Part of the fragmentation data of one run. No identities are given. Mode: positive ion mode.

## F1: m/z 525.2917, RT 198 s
data <- data.frame(mass_to_charge = c(326.165, 523.244, 525.286),
  ab = c(0.089, 0.055, 1.000))

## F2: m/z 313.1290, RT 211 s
data <- data.frame(mass_to_charge = c(119.087, 168.997, 179.062, 193.112, 213.071, 219.102, 237.110, 253.100, 289.136, 303.912, 311.148, 311.186, 313.126),
  ab = c(0.074, 0.077, 0.073, 0.057, 0.093, 0.049, 0.064, 0.048, 0.098, 0.074, 0.103, 0.070, 1.000))

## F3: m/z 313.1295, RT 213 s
data <- data.frame(mass_to_charge = c(134.022, 168.039, 199.031, 209.080, 213.073, 286.746, 311.145, 311.182, 313.125),
  ab = c(0.066, 0.086, 0.058, 0.072, 0.105, 0.070, 0.047, 0.055, 1.000))

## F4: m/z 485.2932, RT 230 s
data <- data.frame(mass_to_charge = c(125.095, 153.057, 187.154, 209.131, 283.138, 313.124, 319.240, 337.259, 365.862, 412.285, 413.258, 430.301, 431.291, 448.303, 466.320, 467.321, 470.288, 485.295),
  ab = c(0.653, 0.695, 0.621, 0.526, 0.505, 0.621, 1.000, 0.695, 0.726, 0.642, 0.800, 0.853, 0.653, 0.916, 0.737, 0.568, 0.516, 0.505))

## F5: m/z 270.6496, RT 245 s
data <- data.frame(mass_to_charge = c(147.088, 173.137, 174.987, 175.114, 201.092, 206.112, 219.181, 225.139, 235.123, 237.148, 251.198, 253.138, 253.224, 262.142),
  ab = c(0.163, 0.146, 0.244, 0.120, 0.126, 0.178, 0.198, 0.123, 0.189, 0.169, 0.115, 0.375, 0.163, 1.000))

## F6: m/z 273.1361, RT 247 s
data <- data.frame(mass_to_charge = c(91.057, 107.085, 139.073, 145.100, 155.081, 157.103, 170.105, 185.097, 197.088, 197.110, 201.095, 225.158, 244.132, 253.136, 256.055, 262.143, 271.098, 271.140),
  ab = c(0.239, 0.291, 0.213, 0.217, 0.279, 0.312, 0.213, 0.430, 0.217, 0.243, 0.246, 0.279, 1.000, 0.709, 0.221, 0.971, 0.323, 0.246))

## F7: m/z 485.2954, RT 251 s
data <- data.frame(mass_to_charge = c(158.080, 209.133, 213.161, 227.142, 319.243, 337.251, 338.257, 412.284, 413.283, 430.296, 431.300, 448.308, 449.303, 466.315, 467.319, 470.287, 476.286, 485.290),
  ab = c(0.167, 0.194, 0.159, 0.162, 0.344, 0.701, 0.209, 0.979, 0.459, 0.661, 0.296, 0.392, 0.172, 0.769, 0.324, 0.325, 0.258, 1.000))

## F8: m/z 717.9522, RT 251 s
data <- data.frame(mass_to_charge = c(302.173, 337.253, 412.285, 413.292, 414.296, 430.296, 431.298, 448.309, 466.316, 467.318, 468.316, 485.293, 485.796, 488.298, 504.264, 505.267, 522.273, 717.946),
  ab = c(0.080, 0.154, 0.872, 0.189, 0.070, 0.357, 0.101, 0.124, 0.286, 0.187, 0.078, 0.164, 0.095, 0.349, 1.000, 0.272, 0.094, 0.252))

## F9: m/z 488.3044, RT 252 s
data <- data.frame(mass_to_charge = c(213.167, 319.239, 337.248, 412.283, 413.271, 414.273, 430.296, 431.299, 448.309, 466.323, 470.284, 471.292, 474.257, 476.791, 485.296, 485.794, 486.247, 488.299),
  ab = c(0.019, 0.018, 0.038, 0.075, 0.072, 0.042, 0.069, 0.024, 0.019, 0.025, 0.059, 0.039, 0.019, 0.026, 0.034, 0.074, 0.033, 1.000))

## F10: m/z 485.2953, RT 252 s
data <- data.frame(mass_to_charge = c(107.083, 209.134, 213.163, 227.145, 228.148, 239.185, 319.241, 337.254, 338.255, 412.283, 413.277, 414.294, 430.294, 448.306, 449.310, 466.316, 467.317, 470.287),
  ab = c(0.202, 0.185, 0.275, 0.358, 0.180, 0.182, 0.522, 0.916, 0.350, 1.000, 0.608, 0.249, 0.801, 0.435, 0.202, 0.893, 0.397, 0.485))

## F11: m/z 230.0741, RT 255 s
data <- data.frame(mass_to_charge = c(160.111, 197.042, 198.045, 210.161, 211.058, 212.066, 212.138, 213.070, 214.048, 230.071),
  ab = c(0.054, 0.392, 0.172, 0.084, 0.278, 1.000, 0.092, 0.143, 0.061, 0.307))

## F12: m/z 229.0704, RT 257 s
data <- data.frame(mass_to_charge = c(58.926, 93.073, 107.083, 108.844, 121.959, 129.005, 153.080, 156.984, 179.086, 196.115, 197.041, 198.047, 211.057, 212.064, 213.072, 214.044, 215.088, 229.068),
  ab = c(0.052, 0.058, 0.078, 0.059, 0.056, 0.058, 0.054, 0.056, 0.061, 0.066, 0.408, 0.059, 0.486, 1.000, 0.179, 0.059, 0.055, 0.580))

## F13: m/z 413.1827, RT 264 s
data <- data.frame(mass_to_charge = c(109.043, 119.084, 133.071, 175.118, 181.096, 182.115, 195.061, 209.076, 223.093, 228.083, 239.104, 251.054, 295.118, 309.133, 313.123, 354.992, 371.172, 413.180),
  ab = c(0.038, 0.057, 0.042, 0.043, 0.043, 0.038, 0.036, 0.078, 0.082, 0.041, 0.039, 0.077, 0.045, 0.110, 0.066, 0.039, 0.038, 1.000))

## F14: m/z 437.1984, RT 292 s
data <- data.frame(mass_to_charge = c(115.077, 183.102, 215.127, 219.122, 223.100, 227.090, 237.109, 295.173, 333.181, 337.155, 395.184, 437.197),
  ab = c(0.592, 0.377, 0.600, 0.369, 0.592, 1.000, 0.815, 0.485, 0.315, 0.916, 0.315, 0.931))

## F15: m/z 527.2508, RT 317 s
data <- data.frame(mass_to_charge = c(127.036, 195.063, 209.078, 213.077, 223.095, 224.097, 227.093, 237.111, 243.120, 309.134, 313.122, 323.145, 327.148, 337.160, 365.302, 413.186, 423.198, 527.246),
  ab = c(0.060, 0.049, 0.197, 0.111, 0.174, 0.061, 0.091, 0.064, 0.048, 0.143, 0.129, 0.198, 0.051, 0.125, 0.064, 0.091, 0.126, 1.000))

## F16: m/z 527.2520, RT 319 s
data <- data.frame(mass_to_charge = c(209.080, 214.071, 223.094, 227.089, 228.090, 237.113, 309.131, 313.127, 323.148, 324.147, 327.144, 338.171, 370.904, 399.689, 413.183, 503.903, 525.291, 527.245),
  ab = c(0.170, 0.052, 0.155, 0.236, 0.065, 0.118, 0.067, 0.130, 0.141, 0.084, 0.056, 0.055, 0.053, 0.052, 0.085, 0.054, 0.061, 1.000))

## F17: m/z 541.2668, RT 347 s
data <- data.frame(mass_to_charge = c(223.091, 227.087, 237.108, 238.116, 267.171, 279.976, 287.146, 323.149, 327.142, 337.162, 338.166, 369.885, 423.182, 437.210, 457.947, 480.461, 498.498, 541.260),
  ab = c(0.192, 0.153, 0.130, 0.043, 0.044, 0.060, 0.041, 0.093, 0.107, 0.314, 0.076, 0.058, 0.050, 0.086, 0.053, 0.060, 0.054, 1.000))

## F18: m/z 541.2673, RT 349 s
data <- data.frame(mass_to_charge = c(127.039, 137.059, 211.116, 222.996, 223.093, 227.088, 237.110, 241.103, 323.151, 327.142, 337.162, 338.159, 427.200, 432.854, 437.211, 438.217, 485.112, 541.260),
  ab = c(0.049, 0.064, 0.049, 0.054, 0.163, 0.170, 0.160, 0.049, 0.055, 0.190, 0.197, 0.072, 0.049, 0.050, 0.061, 0.091, 0.050, 1.000))

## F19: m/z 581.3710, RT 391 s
data <- data.frame(mass_to_charge = c(135.090, 351.177, 416.133, 493.604, 579.102, 581.366),
  ab = c(0.065, 0.043, 0.066, 0.066, 0.044, 1.000))

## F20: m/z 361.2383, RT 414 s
data <- data.frame(mass_to_charge = c(91.060, 119.083, 260.110, 319.193, 337.221, 338.201, 343.215, 361.234),
  ab = c(0.057, 0.053, 0.046, 0.045, 0.060, 0.043, 0.043, 1.000))

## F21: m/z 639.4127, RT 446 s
data <- data.frame(mass_to_charge = c(106.108, 159.087, 223.101, 241.102, 309.132, 319.213, 323.152, 329.242, 371.418, 427.197, 490.014, 551.322, 553.290, 636.464, 637.371, 637.449, 639.406),
  ab = c(0.075, 0.069, 0.099, 0.058, 0.046, 0.060, 0.049, 0.079, 0.079, 0.097, 0.064, 0.069, 0.046, 0.049, 0.052, 0.061, 1.000))

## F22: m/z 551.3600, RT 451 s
data <- data.frame(mass_to_charge = c(142.059, 155.070, 170.093, 183.099, 425.215, 465.243, 466.254, 549.368, 551.355),
  ab = c(0.047, 0.040, 0.027, 0.032, 0.038, 0.038, 0.027, 0.030, 1.000))

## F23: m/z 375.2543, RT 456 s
data <- data.frame(mass_to_charge = c(107.083, 298.328, 331.201, 332.217, 333.223, 356.740, 373.243, 375.253),
  ab = c(0.063, 0.069, 0.046, 0.044, 0.127, 0.070, 0.046, 1.000))

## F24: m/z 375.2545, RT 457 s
data <- data.frame(mass_to_charge = c(171.121, 207.022, 217.108, 252.056, 289.149, 318.209, 331.212, 333.221, 334.173, 334.208, 342.734, 372.722, 375.252),
  ab = c(0.109, 0.073, 0.048, 0.072, 0.072, 0.065, 0.078, 0.048, 0.079, 0.056, 0.078, 0.108, 1.000))

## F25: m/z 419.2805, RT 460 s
data <- data.frame(mass_to_charge = c(191.098, 201.160, 291.161, 294.139, 319.219, 353.210, 371.211, 401.345, 417.234, 419.274),
  ab = c(0.061, 0.058, 0.059, 0.041, 0.089, 0.040, 0.039, 0.059, 0.113, 1.000))

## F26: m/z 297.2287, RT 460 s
data <- data.frame(mass_to_charge = c(62.920, 109.101, 133.104, 153.025, 163.148, 165.162, 181.159, 182.129, 187.154, 209.156, 223.169, 261.220, 278.110, 279.233, 280.235, 295.161, 295.196, 297.224),
  ab = c(0.089, 0.202, 0.113, 0.080, 0.102, 0.112, 0.117, 0.080, 0.113, 0.087, 0.084, 0.119, 0.083, 0.349, 0.169, 0.211, 0.289, 1.000))

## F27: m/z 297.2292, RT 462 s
data <- data.frame(mass_to_charge = c(96.086, 110.106, 113.056, 121.100, 123.117, 137.137, 149.128, 161.134, 164.048, 191.178, 209.151, 223.169, 243.210, 246.132, 279.231, 280.235, 295.152, 295.205),
  ab = c(0.156, 0.199, 0.295, 0.295, 0.162, 0.179, 0.236, 0.400, 0.170, 0.168, 0.241, 0.176, 0.219, 0.179, 1.000, 0.190, 0.210, 0.548))

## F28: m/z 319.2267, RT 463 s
data <- data.frame(mass_to_charge = c(95.087, 107.087, 119.079, 141.030, 147.117, 149.130, 175.057, 179.105, 187.148, 190.076, 204.104, 205.020, 231.119, 257.161, 265.157, 310.149, 317.197, 319.223),
  ab = c(0.043, 0.068, 0.063, 0.046, 0.040, 0.053, 0.082, 0.040, 0.051, 0.037, 0.039, 0.039, 0.063, 0.042, 0.039, 0.041, 0.152, 1.000))

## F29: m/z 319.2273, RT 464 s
data <- data.frame(mass_to_charge = c(71.953, 91.106, 105.069, 125.048, 133.099, 161.042, 161.135, 163.145, 175.056, 187.142, 189.162, 229.102, 242.133, 270.222, 295.702, 300.187, 317.202, 319.223),
  ab = c(0.046, 0.046, 0.028, 0.038, 0.049, 0.081, 0.040, 0.031, 0.041, 0.031, 0.046, 0.055, 0.044, 0.029, 0.039, 0.033, 0.082, 1.000))

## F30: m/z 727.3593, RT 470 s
data <- data.frame(mass_to_charge = c(209.082, 223.093, 309.132, 310.132, 323.147, 327.139, 337.164, 375.251, 395.169, 409.181, 413.178, 419.183, 423.193, 427.191, 441.210, 509.238, 609.287, 727.352),
  ab = c(0.099, 0.169, 0.146, 0.066, 0.181, 0.079, 0.100, 0.118, 0.079, 0.161, 0.069, 0.074, 0.144, 0.118, 0.130, 0.082, 0.130, 1.000))

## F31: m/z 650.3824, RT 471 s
data <- data.frame(mass_to_charge = c(183.099, 223.095, 237.110, 241.110, 284.155, 315.174, 323.144, 337.162, 341.159, 343.214, 355.199, 375.254, 401.210, 423.186, 441.208, 501.266, 533.287, 537.273),
  ab = c(0.458, 0.259, 0.438, 0.565, 0.303, 0.273, 0.835, 0.778, 1.000, 0.242, 0.364, 0.471, 0.613, 0.259, 0.246, 0.259, 0.263, 0.525))

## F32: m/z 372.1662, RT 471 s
data <- data.frame(mass_to_charge = c(121.064, 139.071, 165.088, 227.128, 272.102, 273.236, 279.215, 287.086, 307.161, 313.168, 329.193, 330.199, 331.205, 332.204, 333.224, 349.223, 370.299, 372.169),
  ab = c(0.359, 0.281, 0.293, 1.000, 0.569, 0.581, 0.365, 0.353, 0.491, 0.258, 0.467, 0.347, 0.557, 0.485, 0.874, 0.443, 0.455, 0.533))

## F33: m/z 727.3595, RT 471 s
data <- data.frame(mass_to_charge = c(209.078, 223.092, 237.109, 241.104, 295.114, 309.131, 323.144, 337.162, 341.156, 375.251, 395.166, 409.185, 423.196, 427.192, 509.234, 513.228, 609.290, 727.349),
  ab = c(0.122, 0.183, 0.102, 0.151, 0.136, 0.233, 0.191, 0.122, 0.111, 0.143, 0.125, 0.109, 0.148, 0.092, 0.152, 0.097, 0.099, 1.000))

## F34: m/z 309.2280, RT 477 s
data <- data.frame(mass_to_charge = c(105.068, 107.085, 109.100, 123.114, 129.038, 141.066, 144.096, 149.137, 163.058, 175.146, 177.166, 178.079, 189.165, 191.177, 238.102, 307.155, 307.207, 309.225),
  ab = c(0.106, 0.087, 0.099, 0.158, 0.087, 0.106, 0.097, 0.196, 0.105, 0.171, 0.158, 0.097, 0.086, 0.156, 0.090, 0.135, 0.336, 1.000))

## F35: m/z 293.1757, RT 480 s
data <- data.frame(mass_to_charge = c(99.045, 148.034, 181.048, 192.183, 205.100, 238.057, 291.171, 293.173),
  ab = c(0.082, 0.045, 0.040, 0.061, 0.042, 0.037, 0.041, 1.000))

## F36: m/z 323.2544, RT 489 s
data <- data.frame(mass_to_charge = c(95.087, 107.087, 119.085, 123.115, 131.088, 135.116, 136.121, 147.115, 161.132, 163.147, 167.145, 177.164, 191.091, 191.179, 218.203, 304.210, 306.215, 321.229),
  ab = c(0.144, 0.122, 0.172, 0.296, 0.184, 0.246, 0.127, 0.120, 0.156, 0.127, 0.098, 0.107, 0.150, 0.158, 0.098, 0.101, 0.103, 1.000))

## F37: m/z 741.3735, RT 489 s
data <- data.frame(mass_to_charge = c(223.095, 227.086, 237.113, 323.145, 324.149, 327.139, 331.213, 337.160, 338.167, 423.201, 427.195, 428.202, 437.218, 527.252, 537.272, 627.309, 737.440, 741.366),
  ab = c(0.120, 0.103, 0.102, 0.141, 0.082, 0.230, 0.076, 0.106, 0.070, 0.105, 0.149, 0.061, 0.161, 0.195, 0.115, 0.183, 0.063, 1.000))

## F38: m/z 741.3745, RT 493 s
data <- data.frame(mass_to_charge = c(223.093, 237.111, 309.129, 310.131, 323.147, 327.139, 337.163, 341.157, 409.184, 423.201, 427.194, 437.216, 441.211, 523.249, 527.246, 537.267, 623.303, 741.366),
  ab = c(0.090, 0.089, 0.133, 0.046, 0.295, 0.110, 0.171, 0.072, 0.091, 0.153, 0.105, 0.193, 0.078, 0.063, 0.083, 0.071, 0.089, 1.000))

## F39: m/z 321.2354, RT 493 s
data <- data.frame(mass_to_charge = c(105.068, 109.101, 119.083, 133.100, 147.116, 161.041, 161.132, 163.148, 175.056, 177.068, 204.180, 217.184, 231.125, 233.135, 247.146, 259.152, 303.208, 319.210),
  ab = c(0.196, 0.107, 0.124, 0.094, 0.202, 0.115, 0.124, 0.241, 0.117, 0.211, 0.104, 0.122, 0.128, 0.111, 0.107, 0.215, 0.141, 1.000))

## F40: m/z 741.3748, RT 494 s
data <- data.frame(mass_to_charge = c(223.093, 237.110, 241.105, 309.132, 323.146, 324.148, 327.141, 337.162, 341.157, 409.181, 423.199, 427.194, 437.213, 441.210, 523.251, 527.246, 623.301, 741.366),
  ab = c(0.183, 0.104, 0.161, 0.256, 0.334, 0.115, 0.135, 0.198, 0.183, 0.134, 0.295, 0.169, 0.132, 0.129, 0.205, 0.137, 0.125, 1.000))

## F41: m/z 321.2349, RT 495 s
data <- data.frame(mass_to_charge = c(95.084, 119.089, 133.100, 135.122, 147.117, 149.042, 187.141, 189.076, 190.046, 193.118, 201.165, 215.190, 272.241, 277.137, 303.160, 312.680, 319.208, 319.275),
  ab = c(0.133, 0.252, 0.217, 0.293, 0.176, 0.135, 0.168, 0.187, 0.173, 0.165, 0.209, 0.154, 0.160, 0.171, 0.165, 0.165, 1.000, 0.195))

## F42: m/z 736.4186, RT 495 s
data <- data.frame(mass_to_charge = c(169.091, 209.074, 215.126, 223.091, 237.106, 241.102, 309.129, 323.143, 327.146, 337.159, 341.155, 409.182, 423.199, 501.262, 523.256, 527.244, 619.329, 623.306),
  ab = c(0.340, 0.349, 0.384, 0.472, 0.343, 0.604, 0.733, 1.000, 0.327, 0.547, 0.450, 0.821, 0.833, 0.371, 0.566, 0.594, 0.321, 0.377))

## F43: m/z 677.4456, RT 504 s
data <- data.frame(mass_to_charge = c(313.141, 323.241, 345.223, 346.224, 349.179, 351.251, 352.253, 353.196, 354.190, 355.208, 357.216, 365.158, 365.185, 367.266, 369.228, 370.228, 371.214, 675.426),
  ab = c(0.096, 0.094, 0.097, 0.112, 0.150, 1.000, 0.149, 0.086, 0.126, 0.080, 0.286, 0.133, 0.093, 0.073, 0.129, 0.077, 0.093, 0.072))

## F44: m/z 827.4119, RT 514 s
data <- data.frame(mass_to_charge = c(209.079, 309.129, 323.149, 327.140, 337.161, 395.170, 409.184, 423.196, 427.194, 441.207, 495.216, 509.233, 523.252, 527.247, 609.284, 613.282, 709.335, 827.402),
  ab = c(0.083, 0.217, 0.227, 0.062, 0.086, 0.063, 0.185, 0.185, 0.126, 0.065, 0.068, 0.172, 0.097, 0.115, 0.127, 0.074, 0.066, 1.000))

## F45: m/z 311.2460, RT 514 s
data <- data.frame(mass_to_charge = c(95.084, 107.087, 123.118, 125.129, 137.133, 137.906, 149.134, 165.163, 217.152, 246.719, 250.164, 262.254, 270.171, 277.285, 293.165, 300.206, 309.223, 311.242),
  ab = c(0.049, 0.068, 0.053, 0.062, 0.080, 0.058, 0.048, 0.068, 0.056, 0.053, 0.056, 0.056, 0.054, 0.053, 0.047, 0.060, 0.093, 1.000))

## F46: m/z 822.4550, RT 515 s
data <- data.frame(mass_to_charge = c(183.102, 209.083, 223.093, 309.128, 323.147, 327.134, 337.166, 341.163, 395.168, 409.182, 423.201, 441.215, 509.230, 513.228, 523.249, 609.286, 613.280, 822.452),
  ab = c(0.357, 0.309, 0.326, 0.326, 0.639, 0.271, 0.347, 0.285, 0.275, 0.595, 0.416, 0.344, 0.426, 0.268, 0.488, 1.000, 0.354, 0.653))

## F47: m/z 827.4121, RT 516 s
data <- data.frame(mass_to_charge = c(223.094, 237.114, 309.130, 323.148, 337.163, 395.168, 409.183, 423.198, 427.195, 495.221, 509.242, 513.230, 523.252, 527.239, 609.292, 610.292, 709.349, 827.400),
  ab = c(0.141, 0.100, 0.302, 0.161, 0.234, 0.102, 0.237, 0.204, 0.173, 0.128, 0.144, 0.108, 0.155, 0.177, 0.155, 0.141, 0.104, 1.000))

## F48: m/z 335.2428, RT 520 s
data <- data.frame(mass_to_charge = c(95.084, 107.084, 121.100, 135.118, 147.118, 149.040, 149.134, 161.042, 163.144, 175.056, 189.160, 203.088, 203.180, 231.124, 231.210, 285.255, 333.224, 335.241),
  ab = c(0.199, 0.154, 0.166, 0.246, 0.127, 0.141, 0.173, 0.156, 0.125, 0.130, 0.127, 0.124, 0.153, 0.183, 0.182, 0.172, 0.708, 1.000))

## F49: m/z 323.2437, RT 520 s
data <- data.frame(mass_to_charge = c(107.087, 115.057, 121.098, 133.100, 137.133, 147.116, 163.055, 177.073, 205.207, 214.109, 254.112, 255.073, 274.273, 288.287, 291.153, 312.666, 321.222, 323.240),
  ab = c(0.093, 0.066, 0.095, 0.090, 0.105, 0.149, 0.099, 0.085, 0.063, 0.062, 0.064, 0.065, 0.063, 0.071, 0.087, 0.067, 0.386, 1.000))

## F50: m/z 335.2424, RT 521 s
data <- data.frame(mass_to_charge = c(107.086, 119.086, 131.089, 133.102, 135.118, 147.112, 149.133, 161.134, 163.149, 173.129, 175.054, 177.071, 189.075, 189.162, 191.086, 285.259, 333.225, 335.240),
  ab = c(0.101, 0.175, 0.087, 0.203, 0.086, 0.082, 0.139, 0.152, 0.093, 0.087, 0.126, 0.094, 0.083, 0.109, 0.093, 0.102, 0.497, 1.000))

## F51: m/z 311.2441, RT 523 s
data <- data.frame(mass_to_charge = c(107.088, 123.114, 137.135, 149.130, 151.149, 156.013, 163.148, 178.169, 191.183, 193.194, 233.141, 254.051, 261.255, 263.280, 274.055, 309.133, 309.214, 311.241),
  ab = c(0.083, 0.062, 0.060, 0.099, 0.060, 0.060, 0.101, 0.064, 0.060, 0.072, 0.062, 0.070, 0.079, 0.061, 0.070, 0.135, 0.120, 1.000))

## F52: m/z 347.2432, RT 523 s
data <- data.frame(mass_to_charge = c(119.086, 121.098, 123.119, 131.084, 133.104, 135.111, 141.075, 161.131, 199.149, 225.125, 225.907, 227.183, 316.146, 325.226, 329.223, 345.224, 345.336, 347.240),
  ab = c(0.059, 0.061, 0.078, 0.080, 0.128, 0.066, 0.096, 0.070, 0.065, 0.080, 0.078, 0.055, 0.085, 0.089, 0.067, 0.771, 0.058, 1.000))

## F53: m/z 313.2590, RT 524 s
data <- data.frame(mass_to_charge = c(93.069, 95.086, 105.070, 108.089, 109.098, 109.117, 123.116, 163.147, 165.069, 179.195, 189.129, 261.258, 262.268, 266.782, 292.105, 298.029, 311.241, 313.255),
  ab = c(0.126, 0.147, 0.101, 0.093, 0.167, 0.072, 0.089, 0.097, 0.077, 0.068, 0.070, 0.079, 0.081, 0.068, 0.067, 0.067, 0.734, 1.000))

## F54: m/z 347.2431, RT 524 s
data <- data.frame(mass_to_charge = c(118.073, 119.083, 133.101, 149.134, 153.037, 161.133, 175.145, 177.072, 189.074, 203.094, 213.126, 215.094, 230.112, 231.214, 233.099, 309.215, 345.223, 347.238),
  ab = c(0.055, 0.079, 0.055, 0.117, 0.089, 0.116, 0.093, 0.154, 0.109, 0.064, 0.080, 0.094, 0.067, 0.077, 0.069, 0.103, 0.544, 1.000))

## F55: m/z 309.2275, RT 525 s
data <- data.frame(mass_to_charge = c(109.108, 149.136, 151.148, 152.155, 187.113, 193.069, 261.259, 307.210, 309.224),
  ab = c(0.653, 0.469, 0.582, 0.531, 0.643, 0.663, 0.388, 1.000, 0.949))

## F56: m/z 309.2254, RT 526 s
data <- data.frame(mass_to_charge = c(87.971, 107.083, 123.119, 135.114, 157.096, 163.147, 169.053, 175.145, 179.179, 205.191, 213.171, 261.259, 262.259, 283.228, 291.141, 307.203, 307.285, 309.227),
  ab = c(0.406, 0.644, 0.587, 0.650, 0.566, 0.336, 0.482, 0.560, 0.441, 0.343, 0.364, 0.678, 0.343, 0.399, 0.441, 1.000, 0.406, 0.650))

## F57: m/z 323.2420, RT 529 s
data <- data.frame(mass_to_charge = c(107.083, 109.102, 121.003, 134.022, 137.128, 145.815, 149.132, 161.133, 163.057, 175.149, 177.065, 188.110, 210.106, 275.276, 294.121, 307.269, 321.227, 323.239),
  ab = c(0.101, 0.058, 0.043, 0.045, 0.047, 0.056, 0.105, 0.049, 0.043, 0.043, 0.052, 0.046, 0.048, 0.056, 0.049, 0.049, 0.263, 1.000))

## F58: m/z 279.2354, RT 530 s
data <- data.frame(mass_to_charge = c(93.069, 95.085, 107.086, 109.100, 121.104, 123.116, 131.085, 133.099, 145.100, 147.119, 159.116, 161.133, 179.141, 195.137, 209.154, 223.168, 261.222, 279.232),
  ab = c(0.043, 0.077, 0.065, 0.250, 0.044, 0.192, 0.066, 0.071, 0.057, 0.055, 0.051, 0.084, 0.042, 0.060, 0.196, 0.099, 0.050, 1.000))

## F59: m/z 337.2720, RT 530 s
data <- data.frame(mass_to_charge = c(78.087, 154.999, 161.134, 163.147, 167.081, 174.990, 209.136, 212.053, 227.036, 229.191, 278.173, 285.254, 287.270, 288.276, 291.219, 335.151, 335.189, 335.239),
  ab = c(0.049, 0.067, 0.100, 0.051, 0.050, 0.084, 0.055, 0.059, 0.045, 0.045, 0.048, 0.059, 0.053, 0.073, 0.048, 0.083, 0.062, 1.000))

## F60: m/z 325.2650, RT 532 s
data <- data.frame(mass_to_charge = c(107.089, 109.100, 119.092, 121.101, 123.119, 137.132, 149.132, 151.152, 161.130, 162.139, 185.043, 205.200, 273.265, 285.282, 303.181, 309.250, 323.196, 323.239),
  ab = c(0.089, 0.149, 0.084, 0.079, 0.106, 0.091, 0.141, 0.084, 0.093, 0.072, 0.084, 0.092, 0.104, 0.076, 0.073, 0.078, 0.167, 1.000))

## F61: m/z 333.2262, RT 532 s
data <- data.frame(mass_to_charge = c(109.099, 128.916, 135.114, 143.091, 145.101, 161.136, 174.998, 177.073, 185.009, 189.077, 191.185, 217.105, 230.130, 240.264, 242.111, 279.088, 279.231, 333.222),
  ab = c(0.143, 0.086, 0.072, 0.082, 0.072, 0.097, 0.083, 0.079, 0.097, 0.127, 0.129, 0.135, 0.089, 0.083, 0.083, 0.113, 0.161, 1.000))

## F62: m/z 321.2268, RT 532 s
data <- data.frame(mass_to_charge = c(66.077, 95.093, 107.086, 135.113, 137.129, 148.040, 149.132, 151.068, 161.041, 162.049, 163.060, 163.152, 165.079, 175.061, 177.073, 303.164, 304.210, 319.218),
  ab = c(0.542, 0.495, 0.486, 0.468, 0.542, 0.561, 0.757, 1.000, 0.542, 0.598, 0.645, 0.533, 0.514, 0.645, 0.851, 0.486, 0.645, 0.729))

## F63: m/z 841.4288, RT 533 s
data <- data.frame(mass_to_charge = c(223.094, 237.110, 241.103, 309.131, 323.145, 337.161, 409.183, 423.198, 427.194, 437.215, 441.212, 523.253, 527.246, 537.267, 623.306, 624.310, 723.357, 841.421),
  ab = c(0.069, 0.056, 0.078, 0.109, 0.158, 0.071, 0.091, 0.200, 0.072, 0.098, 0.082, 0.104, 0.102, 0.102, 0.077, 0.054, 0.067, 1.000))

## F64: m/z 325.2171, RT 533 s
data <- data.frame(mass_to_charge = c(91.068, 95.085, 109.098, 117.071, 121.100, 135.123, 163.146, 177.161, 205.114, 210.256, 221.230, 233.233, 275.268, 307.259, 323.151, 323.193, 323.241, 325.215),
  ab = c(0.077, 0.053, 0.054, 0.058, 0.118, 0.080, 0.075, 0.052, 0.058, 0.068, 0.058, 0.108, 0.068, 0.101, 0.048, 0.087, 1.000, 0.532))

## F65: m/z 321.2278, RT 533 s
data <- data.frame(mass_to_charge = c(105.070, 109.104, 121.095, 123.118, 135.124, 147.116, 149.134, 161.132, 163.148, 175.144, 181.068, 189.171, 203.181, 225.057, 239.171, 304.219, 319.219, 321.227),
  ab = c(0.181, 0.112, 0.129, 0.133, 0.122, 0.110, 0.154, 0.149, 0.093, 0.122, 0.156, 0.093, 0.100, 0.120, 0.141, 0.102, 0.181, 1.000))

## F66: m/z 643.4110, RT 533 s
data <- data.frame(mass_to_charge = c(135.120, 325.267, 333.223, 334.219, 335.241, 337.267, 338.269, 341.179, 342.183, 343.206, 344.212, 345.218, 347.245, 356.256, 359.191, 479.391, 641.278, 641.318),
  ab = c(0.062, 0.120, 0.157, 0.076, 0.090, 0.096, 0.125, 1.000, 0.303, 0.140, 0.066, 0.258, 0.061, 0.062, 0.097, 0.061, 0.065, 0.066))

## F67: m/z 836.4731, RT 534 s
data <- data.frame(mass_to_charge = c(183.102, 223.095, 309.132, 323.147, 327.141, 337.165, 409.183, 423.201, 427.194, 437.210, 509.236, 523.253, 527.246, 541.261, 623.305, 627.292, 723.353, 727.343),
  ab = c(0.454, 0.348, 0.415, 1.000, 0.313, 0.463, 0.317, 0.688, 0.563, 0.444, 0.289, 0.496, 0.417, 0.354, 0.463, 0.367, 0.365, 0.323))

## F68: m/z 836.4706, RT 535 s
data <- data.frame(mass_to_charge = c(183.102, 309.132, 323.144, 327.146, 337.159, 341.154, 409.182, 423.200, 427.194, 429.259, 437.211, 509.230, 523.251, 527.242, 537.258, 623.305, 624.302, 836.467),
  ab = c(0.300, 0.502, 1.000, 0.281, 0.336, 0.398, 0.328, 0.542, 0.292, 0.260, 0.807, 0.378, 0.607, 0.320, 0.294, 0.260, 0.268, 0.627))

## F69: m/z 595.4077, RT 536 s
data <- data.frame(mass_to_charge = c(133.059, 135.086, 223.112, 267.121, 281.698, 298.222, 316.233, 316.733, 316.790, 317.178, 318.184, 319.182, 335.190, 336.193, 337.202, 349.259, 354.250, 593.355),
  ab = c(0.063, 0.069, 0.060, 0.060, 0.059, 0.064, 0.373, 0.115, 0.060, 1.000, 0.122, 0.072, 0.598, 0.248, 0.068, 0.072, 0.105, 0.064))

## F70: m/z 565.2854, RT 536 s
data <- data.frame(mass_to_charge = c(109.099, 218.126, 224.107, 255.121, 279.123, 286.204, 340.187, 404.199, 463.261, 477.266, 503.247, 521.262, 522.266, 537.281, 538.291, 547.269, 563.303, 565.282),
  ab = c(0.056, 0.066, 0.052, 0.067, 0.065, 0.065, 0.064, 0.069, 0.065, 0.084, 0.068, 0.147, 0.065, 0.064, 0.115, 0.074, 0.120, 1.000))

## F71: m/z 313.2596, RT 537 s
data <- data.frame(mass_to_charge = c(97.101, 111.118, 121.101, 125.133, 127.157, 139.152, 153.091, 179.182, 186.122, 205.191, 217.190, 263.269, 311.242, 313.256),
  ab = c(0.075, 0.117, 0.078, 0.046, 0.061, 0.077, 0.051, 0.052, 0.053, 0.036, 0.067, 0.038, 0.571, 1.000))

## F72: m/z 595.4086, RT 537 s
data <- data.frame(mass_to_charge = c(109.101, 225.089, 244.258, 282.713, 297.214, 316.235, 316.736, 317.179, 317.741, 318.186, 319.188, 321.179, 335.190, 336.190, 339.179, 353.234, 581.384, 593.379),
  ab = c(0.118, 0.097, 0.083, 0.092, 0.084, 0.229, 0.145, 1.000, 0.149, 0.162, 0.156, 0.102, 0.583, 0.237, 0.088, 0.133, 0.088, 0.128))

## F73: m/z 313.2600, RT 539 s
data <- data.frame(mass_to_charge = c(95.088, 97.099, 109.101, 149.135, 153.158, 191.180, 261.259, 303.186, 311.148, 311.241, 313.256),
  ab = c(0.045, 0.082, 0.040, 0.049, 0.040, 0.042, 0.042, 0.049, 0.038, 0.376, 1.000))

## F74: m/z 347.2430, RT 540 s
data <- data.frame(mass_to_charge = c(109.102, 121.100, 135.115, 147.113, 149.132, 151.058, 161.041, 161.130, 173.129, 175.057, 177.074, 189.071, 203.089, 243.203, 273.168, 345.221, 345.337, 347.239),
  ab = c(0.068, 0.057, 0.064, 0.070, 0.068, 0.065, 0.091, 0.079, 0.070, 0.189, 0.146, 0.068, 0.150, 0.066, 0.062, 0.372, 0.087, 1.000))

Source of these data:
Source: Cyanobacteria
Mass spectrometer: maXis
Preparation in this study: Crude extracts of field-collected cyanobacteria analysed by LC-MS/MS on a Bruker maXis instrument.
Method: maXis LC-MS/MS
Material: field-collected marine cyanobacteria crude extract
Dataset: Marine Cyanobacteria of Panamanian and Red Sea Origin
